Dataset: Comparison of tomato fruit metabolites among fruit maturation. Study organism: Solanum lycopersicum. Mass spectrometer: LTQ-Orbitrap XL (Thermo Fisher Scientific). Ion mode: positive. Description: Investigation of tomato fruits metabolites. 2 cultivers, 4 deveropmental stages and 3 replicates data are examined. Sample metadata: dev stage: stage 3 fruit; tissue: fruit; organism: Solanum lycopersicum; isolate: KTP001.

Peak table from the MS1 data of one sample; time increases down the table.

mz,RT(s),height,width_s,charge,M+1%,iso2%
235.170,5907,3.9e4,9,-,-,-
110.060,5909,6.3e4,61,-,-,-
578.213,5909,4.2e4,31,-,-,-
578.300,5909,3.9e4,11,-,-,-
578.275,5909,3.5e4,40,-,-,-
171.035,5915,5.6e4,57,-,-,-
578.149,5918,3.8e4,14,-,-,-
578.109,5918,3.7e4,14,-,-,-
176.013,5922,8.2e4,55,-,-,-
327.122,5924,4.9e4,18,-,-,-
577.911,5924,4.1e4,16,-,-,-
195.088,5925,1.7e5,37,-,-,-
200.996,5925,6.5e4,92,-,-,-
199.311,5927,6.3e4,9,-,-,-
126.055,5932,1.1e5,83,-,-,-
327.107,5932,6.8e4,27,-,-,-
102.013,5932,3.5e4,86,-,-,-
327.124,5938,5.2e4,9,-,-,-
578.010,5940,3.5e4,15,-,-,-
578.082,5945,3.5e4,16,-,-,-
578.140,5945,3.4e4,18,-,-,-
199.310,5947,4.0e4,9,-,-,-
578.289,5953,3.9e4,20,-,-,-
327.123,5954,5.7e4,11,-,-,-
195.088,5956,2.2e5,35,-,-,-
578.520,5956,3.8e4,13,-,-,-
327.108,5964,4.6e4,11,-,-,-
578.406,5964,3.7e4,27,-,-,-
578.318,5967,3.9e4,13,-,-,-
327.099,5969,5.9e4,13,-,-,-
327.095,5971,5.1e4,16,-,-,-
578.100,5976,3.7e4,24,-,-,-
578.057,5986,5.2e4,13,-,-,-
327.074,5986,4.9e4,7,-,-,-
327.084,5988,6.0e4,13,-,-,-
578.009,5991,3.5e4,15,-,-,-
